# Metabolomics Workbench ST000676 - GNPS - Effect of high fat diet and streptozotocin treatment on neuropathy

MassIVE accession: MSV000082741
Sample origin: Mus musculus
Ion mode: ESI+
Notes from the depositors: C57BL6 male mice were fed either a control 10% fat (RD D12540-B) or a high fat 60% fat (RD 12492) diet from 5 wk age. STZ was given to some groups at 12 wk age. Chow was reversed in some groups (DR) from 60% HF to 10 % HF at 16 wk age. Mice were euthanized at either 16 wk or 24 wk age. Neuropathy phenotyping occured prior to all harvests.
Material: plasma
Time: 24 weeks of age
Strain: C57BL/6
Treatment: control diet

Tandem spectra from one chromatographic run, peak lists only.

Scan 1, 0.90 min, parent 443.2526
strong (>30%): 443.251
medium (5-30%): 59.063 119.087
weak (<5%): 398.203 147.114 120.089 263.133 301.136 291.125 101.111 383.322 136.080 375.152 135.074

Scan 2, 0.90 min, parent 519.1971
strong (>30%): 437.195
medium (5-30%): 459.176 519.197 184.074 416.214 502.289 185.076
weak (<5%): 119.088 415.211 325.097 104.108 123.091 135.082 303.130

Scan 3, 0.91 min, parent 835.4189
strong (>30%): 421.210 437.193
medium (5-30%): 420.188
weak (<5%): 419.184 438.196 287.144 453.164 439.197 451.215

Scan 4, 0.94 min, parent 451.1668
strong (>30%): 451.163
medium (5-30%): 395.104 434.182 331.131 377.093 433.149 387.195
weak (<5%): 119.084 175.015 120.089 321.028 275.069 165.031 339.044 369.182 410.170 117.011 313.123 433.181 135.020 147.019 173.077

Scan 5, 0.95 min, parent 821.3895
strong (>30%): 437.193 407.182 821.383
medium (5-30%): 479.241 453.166

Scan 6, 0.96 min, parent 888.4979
strong (>30%): 474.285 439.247 888.490
medium (5-30%): 263.127 415.214 261.112 457.258 119.084 432.241 456.274
weak (<5%): 397.213 473.263 397.193 177.126 323.189 305.168 492.310 319.159 828.213 828.457 828.274 135.080

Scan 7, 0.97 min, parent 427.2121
strong (>30%): 410.317 59.062 119.085
medium (5-30%): 383.177 284.181 133.091 262.979 89.063 367.234 365.211 345.252 283.174 149.018
weak (<5%): 133.070 89.119 105.029 62.982 57.073

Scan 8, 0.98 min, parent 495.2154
strong (>30%): 495.215
medium (5-30%): 184.073 185.077
weak (<5%): 435.151 437.200 493.660 477.325 125.001 437.181 413.264 97.076 86.098

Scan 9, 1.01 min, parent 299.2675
strong (>30%): 281.248
medium (5-30%): 187.001 130.938 263.237 245.226 243.062 253.248
weak (<5%): 95.088 147.119 69.071 97.101 165.164 253.261 137.133 243.080 203.172 179.149 123.119 57.073 109.101 93.074 71.086

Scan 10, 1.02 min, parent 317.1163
strong (>30%): 282.252 317.116 300.262
medium (5-30%): 256.964 281.250 264.242 299.262 246.225 254.253
weak (<5%): 164.153 142.135 236.249 254.265 257.190 133.100 204.182 123.120 299.284 180.147 96.091 300.214 148.120

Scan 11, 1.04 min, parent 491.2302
strong (>30%): 491.233
medium (5-30%): 59.062 432.228
weak (<5%): 474.273 377.313 286.237 431.213 474.340 473.371 104.104 447.263 431.152 409.164 146.984 489.667 447.166 429.173 184.075 283.105 119.085 105.032

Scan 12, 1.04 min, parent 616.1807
strong (>30%): 616.177
medium (5-30%): 557.166
weak (<5%): 556.265 599.446 274.275 459.289 500.246 338.213 317.181 453.174 498.164

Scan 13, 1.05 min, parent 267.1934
strong (>30%): 98.985
medium (5-30%): 164.954 211.109 155.048 250.189 235.169 107.084 249.212 207.180
weak (<5%): 85.065 184.112 131.080 191.179 189.159 149.131 80.977 133.096 133.063 123.118 249.111 59.061 225.167

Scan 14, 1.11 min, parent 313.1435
strong (>30%): 149.023 91.055 313.142 205.082
medium (5-30%): 215.139 295.230
weak (<5%): 253.212 65.043 132.089 296.155 295.180 119.083 239.077 59.062 211.111 296.269 295.259 159.075 281.251 253.039 107.088 97.101

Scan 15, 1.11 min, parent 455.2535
strong (>30%): 455.254 59.063
weak (<5%): 395.167 438.347 438.318 337.197

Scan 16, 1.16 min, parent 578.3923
strong (>30%): 520.341 184.073
medium (5-30%): 578.396
weak (<5%): 502.328 566.322

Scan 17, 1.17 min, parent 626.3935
strong (>30%): 568.340
medium (5-30%): 626.394 184.073 550.331
weak (<5%): 104.108

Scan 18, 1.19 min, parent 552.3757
strong (>30%): 494.325
medium (5-30%): 552.378 184.073 476.312
weak (<5%): 104.107 311.257

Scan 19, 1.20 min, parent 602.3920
strong (>30%): 544.340
medium (5-30%): 602.395 184.073 526.327
weak (<5%): 104.107

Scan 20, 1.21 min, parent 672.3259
strong (>30%): 590.319 672.326 531.250
medium (5-30%): 509.205 655.316 612.309
weak (<5%): 104.107 544.338 146.982 407.252 184.070 203.009 612.261 544.367 599.242

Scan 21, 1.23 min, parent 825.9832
strong (>30%): 542.320 825.984 566.325 590.324
medium (5-30%): 483.248 531.247 507.247 568.340 516.313 520.335 543.346
weak (<5%): 540.601 591.322 104.107 544.343 567.338 619.240 544.321 520.353 592.337 563.310 558.281

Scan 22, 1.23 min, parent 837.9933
strong (>30%): 566.323 590.320 837.984 542.323
medium (5-30%): 507.255 531.243 483.246 568.333 543.337 591.317 544.352 520.343
weak (<5%): 534.331 567.318 104.108 544.320 483.228 591.340 526.305 361.271 146.985 567.343

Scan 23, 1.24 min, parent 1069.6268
strong (>30%): 544.340 1069.637
medium (5-30%): 568.340
weak (<5%): 526.333 542.319 184.073 550.351 543.319 1061.641

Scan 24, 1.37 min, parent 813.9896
strong (>30%): 542.321 566.320 813.981
medium (5-30%): 483.249 507.248 544.340 520.342
weak (<5%): 543.324 104.107 568.341 567.328 484.259 518.335 337.280 184.071

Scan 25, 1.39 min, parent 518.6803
strong (>30%): 459.246 313.274
medium (5-30%): 146.982
weak (<5%): 184.072 455.195 86.097 460.247 335.262

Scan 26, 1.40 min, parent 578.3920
strong (>30%): 520.341
medium (5-30%): 578.395 184.073 502.331
weak (<5%): 104.108

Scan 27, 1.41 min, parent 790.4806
strong (>30%): 542.324 520.341 543.324
medium (5-30%): 518.321 521.344 483.253 519.332 496.343 544.333 184.073 502.327
weak (<5%): 484.244 566.323 104.107 497.352 459.242 730.419 503.329 625.200 484.272 539.821 459.263

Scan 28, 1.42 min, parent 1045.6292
strong (>30%): 1045.640 520.341 544.341
weak (<5%): 543.328 526.346 542.322 502.330 568.332 184.073

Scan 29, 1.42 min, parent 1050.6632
strong (>30%): 1050.659 1039.675
medium (5-30%): 520.341 542.324 1037.666
weak (<5%): 1015.677 521.343 1040.675 543.327 1038.643 544.334 1038.672 496.338 518.324 483.247 549.274 184.073 530.327 534.362 548.275 1047.297 1040.717

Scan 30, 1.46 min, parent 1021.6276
strong (>30%): 1021.635 520.339
medium (5-30%): 544.338 496.338
weak (<5%): 502.336 543.324 184.073 542.323 526.346 519.326 518.320

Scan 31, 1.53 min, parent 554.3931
strong (>30%): 496.340
medium (5-30%): 184.073 554.394 478.330
weak (<5%): 104.107

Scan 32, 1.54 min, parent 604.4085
strong (>30%): 546.356
medium (5-30%): 604.403 184.073 528.347
weak (<5%): 104.107

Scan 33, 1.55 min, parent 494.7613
strong (>30%): 184.074
medium (5-30%): 476.312 104.105 473.272 311.259 125.000
weak (<5%): 86.099 459.359

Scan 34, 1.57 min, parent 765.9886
strong (>30%): 518.322
medium (5-30%): 765.989 459.248
weak (<5%): 519.324 104.106 516.684

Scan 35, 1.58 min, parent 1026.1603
strong (>30%): 1026.156 1013.656 518.324
medium (5-30%): 496.337 1014.686 544.335 1014.654 1014.612
weak (<5%): 542.324 459.240 543.320 497.336 519.351 1015.676 519.325 522.362 519.313 459.259 992.693 534.295 498.330 991.674

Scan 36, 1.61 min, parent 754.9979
strong (>30%): 518.323 496.339
medium (5-30%): 754.997 459.247
weak (<5%): 184.073 478.325 519.321 104.107 497.344 516.683 510.345 599.433

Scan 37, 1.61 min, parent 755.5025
strong (>30%): 518.322 496.339 519.323 497.339
medium (5-30%): 755.492 459.247 184.072 460.252 104.107
weak (<5%): 478.328 479.329 520.327 313.272

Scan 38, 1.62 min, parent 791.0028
strong (>30%): 518.319 568.339 790.999
medium (5-30%): 459.247 591.354 509.270
weak (<5%): 519.326 569.332 104.107 591.376 788.031 133.086 510.285 592.359 509.243 544.328 485.294 265.163 175.096 542.315 89.062 568.273

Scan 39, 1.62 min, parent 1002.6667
strong (>30%): 991.675 1002.661
medium (5-30%): 496.341 518.322 992.671
weak (<5%): 992.708 599.434 459.246

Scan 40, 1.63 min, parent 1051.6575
strong (>30%): 993.673 1051.664
medium (5-30%): 518.318 1039.671 1013.646
weak (<5%): 992.656 496.343 519.325 544.336 1014.651 1021.636 568.338 992.692 1014.688 1017.677 459.253 523.346 1048.314 497.343 1015.662 1040.670 593.338

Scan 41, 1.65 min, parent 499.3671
strong (>30%): 481.337 184.073 186.078 185.076 104.107
medium (5-30%): 187.080 105.110 496.340 479.334 497.762 125.000 316.285 106.112
weak (<5%): 86.097

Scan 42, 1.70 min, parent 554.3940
strong (>30%): 496.342
medium (5-30%): 554.396 184.073 478.332
weak (<5%): 104.108

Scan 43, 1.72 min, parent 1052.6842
strong (>30%): 1052.674 1039.665 544.339
medium (5-30%): 518.325 496.337
weak (<5%): 1040.676 522.356 1041.679 485.264 524.351 994.698 1013.678 519.326 523.360 991.696 1043.707 1017.663 1049.331 525.365 994.666 545.337 1021.631

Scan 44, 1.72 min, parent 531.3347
strong (>30%): 518.323 459.247 485.267
medium (5-30%): 390.310 104.107
weak (<5%): 486.255 339.295 519.320 146.982 441.223 313.283 86.098 505.209

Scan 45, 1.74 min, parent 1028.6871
strong (>30%): 1028.676
medium (5-30%): 1017.694 496.342 522.360 991.684 1013.662
weak (<5%): 544.341 518.324 1018.695 519.327 523.368 485.273 532.344 1025.386 545.336

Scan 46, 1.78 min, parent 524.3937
strong (>30%): 184.074 506.353 185.077 186.078
medium (5-30%): 104.108 105.111 522.694 341.296 125.000
weak (<5%): 86.097 504.349 447.280 106.113 340.297 258.108

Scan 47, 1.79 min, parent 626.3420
strong (>30%): 544.339 626.340 485.260
medium (5-30%): 463.221 566.322
weak (<5%): 568.338 104.107 524.378 523.360

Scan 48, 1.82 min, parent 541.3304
strong (>30%): 541.330
medium (5-30%): 504.345 104.108
weak (<5%): 511.795 457.200 339.291 504.278 539.603 184.075 321.212 501.234 445.208 523.359 502.793 240.103 162.945 219.172 316.954 236.983 441.206 522.356 296.063

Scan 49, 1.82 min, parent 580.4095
strong (>30%): 522.357
medium (5-30%): 580.411 184.074 504.348
weak (<5%): 104.108

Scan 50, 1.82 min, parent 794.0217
strong (>30%): 544.338 522.359
medium (5-30%): 485.266 794.017
weak (<5%): 184.075 504.347 545.346 104.107 523.347 625.458

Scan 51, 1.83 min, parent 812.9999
strong (>30%): 560.310 812.995 544.339
medium (5-30%): 485.267 561.316 522.357
weak (<5%): 523.353 104.108 545.319

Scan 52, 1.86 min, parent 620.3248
strong (>30%): 620.326
medium (5-30%): 560.305 184.074 504.278
weak (<5%): 457.210 445.205 104.109 501.228 321.212 522.364 296.059 441.203 341.266 618.418 162.944

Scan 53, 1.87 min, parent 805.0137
strong (>30%): 544.339 805.011
medium (5-30%): 485.267
weak (<5%): 545.340 104.109 486.271

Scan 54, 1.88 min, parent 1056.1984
strong (>30%): 1056.195
medium (5-30%): 544.340 545.352 1044.711 1043.721 1045.684 523.366
weak (<5%): 522.355 1045.713 1044.755 533.349 1046.737 532.331 546.344 1046.680 1045.758 485.270 1053.674 996.526 475.269 104.106 1044.675

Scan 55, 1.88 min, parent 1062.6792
strong (>30%): 1062.685
medium (5-30%): 522.360 544.336
weak (<5%): 545.340 532.335 546.337 546.358 570.340 571.362 485.266 572.385 104.107 1033.681 1059.264 572.360 510.341 533.335 1053.669 1054.657 523.350 532.372 518.314

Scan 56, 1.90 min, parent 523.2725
strong (>30%): 184.074 505.350 185.077
medium (5-30%): 104.107 105.111 340.294 521.698 124.999
weak (<5%): 86.097 446.277 258.111 166.062 339.291

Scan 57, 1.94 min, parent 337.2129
strong (>30%): 59.063 337.211 319.194
medium (5-30%): 151.096 320.288 152.102 89.061
weak (<5%): 279.088 320.313 185.006 156.979 170.996 122.973 216.944 302.290 225.043 277.220 81.070 301.294 279.102

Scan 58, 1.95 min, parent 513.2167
strong (>30%): 457.153 513.217
weak (<5%): 184.073 495.350 186.075 185.075 393.180 104.105

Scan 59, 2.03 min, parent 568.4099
strong (>30%): 510.357
medium (5-30%): 568.410 184.073 492.346
weak (<5%): 104.107

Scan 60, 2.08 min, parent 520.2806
strong (>30%): 503.259 447.193
medium (5-30%): 313.118 184.072 520.284 502.333
weak (<5%): 369.184 104.108 283.109 171.116 227.046 175.015 503.305 133.064 83.050 485.370 518.688

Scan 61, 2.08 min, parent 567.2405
strong (>30%): 567.238
medium (5-30%): 447.274 59.062 526.252 403.281 508.271 509.370 507.300
weak (<5%): 526.233 507.237 508.243 532.313 508.382 250.167 550.281 184.072 103.129 549.372

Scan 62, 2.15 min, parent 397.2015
strong (>30%): 397.205 119.086
medium (5-30%): 263.131 296.204 135.079
weak (<5%): 133.065 175.020 287.135 380.324 117.066 171.114 198.126 91.055 207.102 199.116 107.082 197.130 380.343 379.325 133.097 129.053 195.120

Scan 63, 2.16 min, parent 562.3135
strong (>30%): 562.317
medium (5-30%): 531.278 503.259
weak (<5%): 74.098 119.085 397.207 263.128 162.953 506.307 502.266 411.180 452.171 433.149 433.159 235.146 545.271 527.389 133.061 307.122 506.284 135.080 133.074
